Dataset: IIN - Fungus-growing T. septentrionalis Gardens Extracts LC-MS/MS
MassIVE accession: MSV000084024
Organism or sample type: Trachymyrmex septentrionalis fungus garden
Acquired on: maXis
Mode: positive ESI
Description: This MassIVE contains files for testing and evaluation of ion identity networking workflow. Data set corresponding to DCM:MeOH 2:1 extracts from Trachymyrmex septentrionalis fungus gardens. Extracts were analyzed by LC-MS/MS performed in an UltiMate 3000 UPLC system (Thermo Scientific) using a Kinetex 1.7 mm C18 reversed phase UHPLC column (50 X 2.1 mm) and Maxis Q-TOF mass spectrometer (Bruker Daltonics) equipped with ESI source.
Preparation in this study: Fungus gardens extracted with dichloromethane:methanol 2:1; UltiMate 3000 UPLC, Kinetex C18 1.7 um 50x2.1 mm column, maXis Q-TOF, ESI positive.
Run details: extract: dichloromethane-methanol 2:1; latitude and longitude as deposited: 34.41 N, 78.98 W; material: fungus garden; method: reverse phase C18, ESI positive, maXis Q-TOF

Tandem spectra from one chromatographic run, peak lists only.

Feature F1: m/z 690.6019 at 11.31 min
{"productMz": [690.603,287.195,411.365,650.001,429.288,607.943,380.280,207.122,688.562,620.522], "i": [100,17,17,15,14,13,13,12,12,12]}

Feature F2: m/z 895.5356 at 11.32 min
{"productMz": [541.218,542.219,617.236,618.245,895.549,727.591,615.252,655.242,158.964,879.539], "i": [100,40,31,13,12,11,10,9,8,8]}

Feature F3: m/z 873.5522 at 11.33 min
{"productMz": [595.253,594.253,535.235,596.260,536.236,742.845,871.693,597.250,871.651,839.525], "i": [100,90,84,56,52,17,16,16,16,15]}

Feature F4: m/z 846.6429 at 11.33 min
{"productMz": [846.641,611.263,803.559,742.414,423.121,611.049,225.077,445.022,844.010,844.054], "i": [100,10,10,8,7,7,7,7,6,6]}

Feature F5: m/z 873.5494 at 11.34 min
{"productMz": [595.249,535.227,873.556,594.240,596.257,536.238,480.342,597.343,871.584,597.255], "i": [100,73,52,22,20,13,12,9,8,8]}

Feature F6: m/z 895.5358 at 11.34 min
{"productMz": [541.220,542.220,617.230,895.524,618.251,619.244,561.250,540.235,491.332,868.932], "i": [100,40,33,9,6,6,5,5,5,4]}

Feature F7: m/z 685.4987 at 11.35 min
{"productMz": [617.508,618.509,154.051,619.512,208.060,338.056,413.261,620.553,248.103,313.271], "i": [100,50,15,14,13,12,12,11,11,10]}

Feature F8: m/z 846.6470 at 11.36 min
{"productMz": [846.644,145.063,254.019,259.173,721.508,713.549,257.024,133.096,777.431,779.535], "i": [100,18,12,11,11,11,10,10,10,9]}

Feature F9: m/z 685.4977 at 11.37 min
{"productMz": [617.517,618.518,163.001,341.301,664.523,361.271,403.266,643.443,285.009,485.408], "i": [100,48,17,15,15,12,12,11,11,11]}

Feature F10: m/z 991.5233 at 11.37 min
{"productMz": [923.528,645.222,989.691,924.550,505.332,597.021,924.630,618.854,963.561,866.954], "i": [100,80,20,18,17,17,15,14,13,13]}

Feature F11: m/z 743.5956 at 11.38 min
{"productMz": [743.601,195.004,319.218,741.596,633.459,740.435,740.520,153.047,729.811,347.180], "i": [100,43,34,26,24,20,19,18,18,17]}

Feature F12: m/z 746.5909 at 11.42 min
{"productMz": [678.597,679.601,744.593,744.860,195.001,680.596,744.527,197.004,744.173,333.136], "i": [100,51,21,19,17,16,15,14,13,12]}

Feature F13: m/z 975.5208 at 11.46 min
{"productMz": [553.219,907.527,629.243,554.218,630.238,908.543,929.522,633.213,597.291,597.212], "i": [100,79,66,39,39,34,28,24,17,16]}

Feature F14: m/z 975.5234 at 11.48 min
{"productMz": [553.224,629.239,907.536,554.228,908.535,575.204,909.546,930.541,630.238,587.574], "i": [100,66,58,44,30,24,19,18,15,13]}

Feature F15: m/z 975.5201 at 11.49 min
{"productMz": [553.223,907.532,554.225,629.245,908.533,630.237,554.270,553.269,930.518,929.526], "i": [100,45,38,23,16,15,11,11,10,9]}

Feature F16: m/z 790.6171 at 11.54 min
{"productMz": [722.627,723.624,420.297,724.643,421.275,401.297,674.528,369.150,723.532,379.143], "i": [100,36,19,16,11,10,10,9,8,8]}

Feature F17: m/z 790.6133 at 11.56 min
{"productMz": [722.628,723.628,724.636,420.272,143.005,297.203,788.531,588.551,617.445,765.980], "i": [100,40,14,14,4,4,4,4,3,3]}

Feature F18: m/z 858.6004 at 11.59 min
{"productMz": [722.626,723.637,153.121,791.551,648.961,743.964,207.096,421.250,597.489,722.695], "i": [100,56,11,10,9,9,9,9,9,8]}

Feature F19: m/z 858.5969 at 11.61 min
{"productMz": [723.623,722.627,420.266,724.604,601.003,307.256,525.006,202.067,433.304,434.156], "i": [100,69,16,15,15,14,14,12,12,12]}

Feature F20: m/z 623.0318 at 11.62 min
{"productMz": [623.033,540.005,415.971,621.404,559.020,541.036,558.027,393.962,455.994,413.973], "i": [100,86,41,39,32,28,27,26,24,21]}

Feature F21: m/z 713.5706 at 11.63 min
{"productMz": [713.571,283.052,455.441,174.967,317.205,653.553,389.186,433.333,292.285,308.187], "i": [100,15,15,14,14,13,13,12,12,11]}

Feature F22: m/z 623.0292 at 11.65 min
{"productMz": [540.011,623.032,393.965,415.971,455.984,477.995,558.017,620.380,291.935,373.964], "i": [100,60,35,25,24,24,21,18,16,12]}

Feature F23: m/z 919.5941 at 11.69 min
{"productMz": [919.597,641.290,640.292,593.275,642.312,582.292,609.270,917.789,290.089,183.996], "i": [100,76,43,31,26,21,21,20,18,17]}

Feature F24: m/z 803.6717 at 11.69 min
{"productMz": [734.661,803.670,743.454,735.664,619.481,736.691,393.166,302.124,372.204,736.654], "i": [100,87,41,27,25,21,19,19,18,17]}

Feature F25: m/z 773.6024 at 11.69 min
{"productMz": [704.625,195.004,184.072,705.621,773.594,726.610,335.216,770.618,533.446,470.344], "i": [100,49,45,39,37,30,25,21,20,18]}

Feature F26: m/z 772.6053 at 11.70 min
{"productMz": [704.613,705.632,769.591,184.072,579.533,770.619,725.496,365.236,754.535,294.261], "i": [100,45,18,11,10,10,9,9,9,8]}

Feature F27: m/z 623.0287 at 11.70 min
{"productMz": [540.006,623.033,455.981,558.011,475.993,415.969,478.010,206.968,248.918,413.981], "i": [100,59,38,19,18,18,17,14,14,14]}

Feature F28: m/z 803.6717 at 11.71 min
{"productMz": [803.680,734.665,735.668,736.659,146.983,619.502,471.230,338.103,759.507,743.461], "i": [100,53,44,22,19,14,13,12,12,12]}

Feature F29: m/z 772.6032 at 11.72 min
{"productMz": [704.620,195.001,770.601,705.608,769.592,769.518,628.454,744.883,575.517,454.354], "i": [100,36,36,31,28,16,16,16,14,13]}

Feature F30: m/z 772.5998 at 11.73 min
{"productMz": [704.605,194.999,772.600,705.622,769.591,244.048,770.530,195.100,579.522,221.098], "i": [100,57,25,24,20,19,18,18,18,16]}
